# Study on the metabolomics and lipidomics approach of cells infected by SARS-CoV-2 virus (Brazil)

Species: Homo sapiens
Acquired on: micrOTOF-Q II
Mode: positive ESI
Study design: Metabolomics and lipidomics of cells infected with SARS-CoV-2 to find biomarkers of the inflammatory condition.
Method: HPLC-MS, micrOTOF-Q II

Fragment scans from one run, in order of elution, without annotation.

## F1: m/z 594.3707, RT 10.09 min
strong (>30%): 592.4801 594.3686
medium (5-30%): 124.9930 142.0258 282.2710 286.1235 292.1084 314.2586 343.3432 406.2403 423.4417 433.9797 496.3174 508.8690 551.3936 575.3841 577.1249 579.3187 580.3719
weak (<5%): 124.9236 162.1521 234.8531 282.9430 305.1820 334.7310 355.8438 589.5433

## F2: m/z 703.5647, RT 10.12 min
strong (>30%): 701.5370 703.5704
medium (5-30%): 86.0929 98.9813 104.1082 124.9909 125.9923 184.0815 264.2616 269.1936 300.1760 342.3068 364.2720 427.3050 518.3787 560.4357 615.1854 652.4623 672.6100 684.5348 687.4185 689.6445 690.4669 700.4572 701.7374 702.0329
weak (<5%): 310.2774 413.3017

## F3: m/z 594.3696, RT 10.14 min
strong (>30%): 594.3683
medium (5-30%): 98.9833 104.1024 124.9929 184.0792 296.1482 327.2031 457.3311 497.3752 498.0249 558.5730 574.3977 592.4635
weak (<5%): 125.0723 126.9718 475.7068 489.2491 496.4074 535.2630 576.2628 576.5815 591.8204 591.9586 592.2001

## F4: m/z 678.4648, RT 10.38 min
strong (>30%): 678.4644
medium (5-30%): 184.0791 661.4296 675.4432 676.4496
weak (<5%): 98.9714 104.0966 124.9933 184.1632 291.2362 398.2398 465.3176 490.9906 491.2455 535.4283 621.6443 624.3759 636.4903 645.3973 646.3730 658.4988 662.3890 672.7439 674.1196 674.3398 674.4621 675.7819 676.7234

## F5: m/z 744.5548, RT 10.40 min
strong (>30%): 603.5330 742.5031 744.5574
medium (5-30%): 104.1046 124.9961 600.5214 604.5381 605.5428
weak (<5%): 86.0947 93.0653 98.9755 109.0968 121.1011 184.0749 185.0788 186.1097 310.2947 310.8389 319.1938 385.2844 407.1483 503.3606 538.3223 601.5103 606.2051 664.2452 683.4395 727.5536

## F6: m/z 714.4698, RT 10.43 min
strong (>30%): 714.4685
medium (5-30%): 577.5197
weak (<5%): 104.0977 105.1120 107.0772 115.0693 124.9955 184.0747 309.1864 337.2425 424.2205 429.2677 483.4909 537.3079 538.4276 571.4672 573.4992 574.4692 575.5265 616.3689 627.4716 649.4231 652.3801 653.3495 654.5773 683.4210 711.5495 712.5118

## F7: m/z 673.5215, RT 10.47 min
strong (>30%): 673.5178
medium (5-30%): 104.1029 124.9953 143.0005 184.0921 628.1636 656.5005 659.4296
weak (<5%): 98.9746 262.1628 306.2681 313.3020 459.2780 491.3432 531.4062 532.4170 533.4119 534.4406 612.3582 613.3241 614.3792 654.4210 655.5009 657.5508 662.7240 670.5157 670.7791 671.4047

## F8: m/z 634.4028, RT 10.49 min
strong (>30%): 634.4016
medium (5-30%): 124.9973 491.3868
weak (<5%): 77.9553 98.9816 109.0773 111.0709 264.2685 308.2726 313.2615 423.3137 441.1939 488.7368 493.4780 495.4468 497.3371 523.3620 556.4468 580.4554 598.3716 615.4214 617.4318 618.4243 619.3681 621.1115 629.1946 632.1981 632.5989

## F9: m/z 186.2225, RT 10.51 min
strong (>30%): 130.1577
medium (5-30%): 106.9066 128.1463 131.1656 186.2247

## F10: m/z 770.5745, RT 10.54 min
strong (>30%): 627.5277 628.5422 768.5709
medium (5-30%): 98.9798 109.1032 124.9941 184.0779 341.3072 629.5497 630.5518 758.5618 760.5948 761.5876 767.5653
weak (<5%): 91.0460 92.0468 104.1007 146.9675 185.0673 186.0777 310.3075 343.3027 362.2691 371.2493 452.7928 483.8237 564.5756 615.6514

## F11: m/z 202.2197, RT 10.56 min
strong (>30%): 100.1084 142.1582
medium (5-30%): 98.1028 143.1595 146.1425
weak (<5%): 100.0164 142.8358 184.2252

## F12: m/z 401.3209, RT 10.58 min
strong (>30%): 277.2145 295.2138 365.3057
medium (5-30%): 61.9341 85.0955 91.0532 95.0759 104.1163 105.0726 109.0996 113.0892 119.0769 171.0679 212.1411 212.2471 259.2004 281.2132 294.1423 295.3464 295.8324 296.1052 297.2299 322.1593 347.3254 356.1721 363.1387 366.2921 380.4304
